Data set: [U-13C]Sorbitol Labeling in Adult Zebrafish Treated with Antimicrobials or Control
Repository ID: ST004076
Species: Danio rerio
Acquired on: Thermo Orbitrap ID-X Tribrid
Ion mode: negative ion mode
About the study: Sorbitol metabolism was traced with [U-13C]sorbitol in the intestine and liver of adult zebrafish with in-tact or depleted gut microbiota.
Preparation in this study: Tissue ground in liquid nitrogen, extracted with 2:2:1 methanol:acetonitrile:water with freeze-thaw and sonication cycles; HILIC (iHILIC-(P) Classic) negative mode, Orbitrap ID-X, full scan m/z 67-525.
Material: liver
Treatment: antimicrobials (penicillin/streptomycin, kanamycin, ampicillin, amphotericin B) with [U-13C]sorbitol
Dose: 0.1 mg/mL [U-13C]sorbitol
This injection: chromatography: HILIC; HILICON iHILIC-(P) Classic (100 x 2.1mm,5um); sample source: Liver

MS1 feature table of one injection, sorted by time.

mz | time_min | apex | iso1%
149.046 | 7.43 | 1.8e4 | 7
146.867 | 7.43 | 3.8e3 | -
116.973 | 7.44 | 4.7e3 | -
112.052 | 7.44 | 4.5e3 | -
329.153 | 7.44 | 3.3e3 | -
215.027 | 7.45 | 1.6e4 | -
217.024 | 7.45 | 6.1e3 | -
227.999 | 7.46 | 4.4e3 | -
197.808 | 7.47 | 1.8e4 | -
195.811 | 7.47 | 1.2e4 | -
134.866 | 7.47 | 1.1e4 | -
160.842 | 7.47 | 8.9e3 | -
171.832 | 7.47 | 4.6e3 | -
213.017 | 7.47 | 3.3e3 | -
149.046 | 7.48 | 3.0e4 | -
135.895 | 7.48 | 7.6e3 | -
162.839 | 7.48 | 7.5e3 | -
208.986 | 7.48 | 7.2e3 | -
120.038 | 7.49 | 1.0e4 | -
174.012 | 7.49 | 6.2e3 | -
142.998 | 7.49 | 6.1e3 | -
169.835 | 7.49 | 4.9e3 | -
145.014 | 7.49 | 4.5e3 | -
99.009 | 7.50 | 7.2e3 | -
199.805 | 7.50 | 6.9e3 | -
218.044 | 7.50 | 4.9e3 | -
310.096 | 7.50 | 4.4e3 | -
127.898 | 7.50 | 4.2e3 | -
153.868 | 7.50 | 3.9e3 | -
160.843 | 7.50 | 3.8e3 | -
116.004 | 7.50 | 3.6e3 | -
136.892 | 7.51 | 3.5e4 | -
215.028 | 7.51 | 1.7e4 | -
130.957 | 7.52 | 5.4e3 | -
99.009 | 7.52 | 5.2e3 | -
187.063 | 7.52 | 3.2e3 | -
96.970 | 7.53 | 9.4e4 | -
208.987 | 7.53 | 3.5e3 | -
186.088 | 7.54 | 1.8e4 | 8
195.088 | 7.54 | 5.7e3 | -
293.178 | 7.54 | 3.4e3 | -
92.928 | 7.55 | 6.0e4 | -
143.071 | 7.55 | 4.0e3 | -
141.021 | 7.55 | 4.0e3 | -
215.039 | 7.56 | 2.2e4 | -
187.061 | 7.56 | 8.3e3 | -
179.060 | 7.56 | 7.4e3 | -
322.123 | 7.57 | 7.4e3 | 18
195.812 | 7.57 | 7.0e3 | -
128.036 | 7.57 | 3.4e3 | -
116.935 | 7.58 | 3.4e3 | -
215.027 | 7.59 | 1.7e4 | -
220.039 | 7.59 | 4.4e3 | -
167.013 | 7.59 | 3.5e3 | -
135.030 | 7.60 | 7.5e4 | 1
98.967 | 7.60 | 2.0e4 | -
197.809 | 7.60 | 9.3e3 | -
215.025 | 7.60 | 6.8e3 | -
173.093 | 7.60 | 3.2e3 | -
218.042 | 7.61 | 1.7e4 | -
116.972 | 7.61 | 8.1e3 | -
149.047 | 7.61 | 3.7e3 | -
338.109 | 7.62 | 1.1e4 | 13
182.066 | 7.62 | 7.4e3 | -
162.049 | 7.62 | 5.1e3 | 14
376.083 | 7.62 | 3.3e3 | -
71.014 | 7.63 | 1.0e5 | 1
179.060 | 7.63 | 1.1e4 | -
359.120 | 7.63 | 3.4e3 | -
240.080 | 7.64 | 1.2e4 | 17
374.086 | 7.64 | 8.0e3 | -
87.009 | 7.65 | 3.0e4 | -
182.068 | 7.65 | 3.4e3 | -
71.014 | 7.66 | 1.0e5 | 1
131.035 | 7.66 | 4.4e4 | -
199.806 | 7.66 | 4.0e3 | -
144.038 | 7.67 | 5.2e3 | -
125.024 | 7.67 | 4.8e3 | -
219.034 | 7.67 | 3.8e3 | -
71.014 | 7.68 | 9.8e4 | -
167.836 | 7.68 | 5.2e3 | -
85.030 | 7.68 | 3.5e3 | -
157.125 | 7.69 | 4.3e3 | -
179.061 | 7.70 | 1.0e4 | -
217.037 | 7.70 | 8.8e3 | -
283.266 | 7.70 | 4.4e3 | -
179.063 | 7.70 | 4.2e3 | -
68.996 | 7.70 | 3.4e3 | -
90.028 | 7.70 | 3.4e3 | -
116.072 | 7.70 | 3.3e3 | -
215.040 | 7.71 | 1.8e4 | -
215.045 | 7.71 | 3.3e3 | -
116.973 | 7.72 | 4.7e3 | -
99.009 | 7.72 | 4.0e3 | -
136.892 | 7.73 | 2.4e4 | -
217.038 | 7.73 | 3.8e3 | -
191.019 | 7.75 | 4.9e3 | -
80.965 | 7.75 | 4.3e3 | -
92.928 | 7.77 | 5.2e4 | -
197.809 | 7.77 | 1.0e4 | -
94.981 | 7.77 | 6.3e3 | -
98.967 | 7.77 | 4.9e3 | -
169.834 | 7.77 | 4.5e3 | -
110.976 | 7.77 | 4.1e3 | -
209.949 | 7.77 | 3.7e3 | -
174.957 | 7.78 | 2.6e4 | -
173.056 | 7.78 | 5.7e3 | -
201.027 | 7.78 | 4.0e3 | -
170.833 | 7.78 | 3.6e3 | -
243.011 | 7.78 | 3.3e3 | -
134.866 | 7.79 | 9.8e3 | -
129.019 | 7.79 | 7.5e3 | 9
88.040 | 7.80 | 4.0e4 | -
157.123 | 7.80 | 1.4e4 | -
130.062 | 7.80 | 9.0e3 | -
128.035 | 7.80 | 7.9e3 | -
194.031 | 7.80 | 6.0e3 | -
121.039 | 7.80 | 3.4e3 | -
217.003 | 7.81 | 3.3e4 | -
119.947 | 7.81 | 1.5e4 | -
121.944 | 7.81 | 4.2e3 | -
116.928 | 7.81 | 3.3e3 | -
96.970 | 7.82 | 7.0e4 | -
162.982 | 7.82 | 3.4e4 | 2
132.868 | 7.82 | 2.2e4 | -
130.087 | 7.82 | 1.9e4 | -
134.866 | 7.82 | 1.1e4 | -
112.987 | 7.82 | 8.4e3 | -
99.009 | 7.82 | 5.5e3 | -
89.026 | 7.82 | 5.4e3 | -
89.026 | 7.82 | 4.5e3 | -
98.024 | 7.82 | 3.6e3 | -
87.003 | 7.82 | 3.3e3 | -
242.052 | 7.83 | 6.5e4 | 4
103.040 | 7.83 | 2.4e4 | -
213.017 | 7.83 | 6.2e3 | -
75.009 | 7.83 | 3.5e3 | -
146.966 | 7.84 | 4.8e4 | -
68.996 | 7.84 | 2.5e4 | -
73.030 | 7.84 | 2.4e4 | -
254.015 | 7.84 | 2.0e4 | 7
130.051 | 7.85 | 2.4e4 | 5
83.025 | 7.85 | 1.1e4 | -
168.078 | 7.85 | 6.1e3 | -
156.001 | 7.85 | 4.3e3 | -
116.072 | 7.88 | 9.5e3 | -
310.125 | 7.88 | 5.4e3 | 11
166.039 | 7.89 | 1.2e4 | -
188.020 | 7.89 | 4.7e3 | -
168.036 | 7.89 | 3.7e3 | -
174.958 | 7.90 | 6.6e3 | -
156.992 | 7.91 | 4.4e3 | -
73.030 | 7.92 | 7.6e3 | -
297.108 | 7.92 | 6.8e3 | -
212.065 | 7.93 | 1.1e4 | -
101.025 | 7.93 | 7.5e3 | -
112.052 | 7.94 | 2.4e4 | -
392.202 | 7.94 | 6.3e3 | -
261.132 | 7.95 | 2.3e4 | 5
131.059 | 7.95 | 9.1e3 | -
226.998 | 7.95 | 5.2e3 | -
147.031 | 7.95 | 4.3e3 | 18
165.042 | 7.96 | 7.2e3 | -
127.898 | 7.96 | 3.4e3 | -
89.044 | 7.97 | 1.0e5 | 6
89.025 | 7.98 | 9.4e4 | -
212.067 | 7.98 | 7.1e3 | 16
243.099 | 7.99 | 4.5e4 | -
165.041 | 7.99 | 2.8e4 | -
147.030 | 7.99 | 1.3e4 | -
283.114 | 7.99 | 8.0e3 | -
248.975 | 7.99 | 3.4e3 | -
125.900 | 8.00 | 4.1e4 | -
117.019 | 8.00 | 1.2e4 | -
118.993 | 8.02 | 4.5e3 | -
94.981 | 8.04 | 2.4e4 | -
101.025 | 8.04 | 4.7e3 | -
157.125 | 8.04 | 4.6e3 | -
99.009 | 8.04 | 4.6e3 | -
96.970 | 8.05 | 3.6e3 | -
75.009 | 8.06 | 8.8e3 | -
142.021 | 8.06 | 3.6e3 | -
236.007 | 8.06 | 3.4e3 | -
91.050 | 8.06 | 3.3e3 | -
170.045 | 8.06 | 3.3e3 | -
146.966 | 8.07 | 2.2e4 | -
254.015 | 8.08 | 1.6e4 | -
119.037 | 8.08 | 1.2e4 | -
170.043 | 8.08 | 7.1e3 | -
236.004 | 8.08 | 5.0e3 | -
172.073 | 8.08 | 3.6e3 | -
99.009 | 8.09 | 1.2e4 | -
116.935 | 8.09 | 4.6e3 | -
387.165 | 8.09 | 3.5e3 | -
112.052 | 8.11 | 8.1e3 | -
203.051 | 8.11 | 7.9e3 | -
147.946 | 8.13 | 8.2e3 | -
117.019 | 8.14 | 9.4e3 | -
203.030 | 8.15 | 3.8e3 | -
242.080 | 8.16 | 3.0e4 | 6
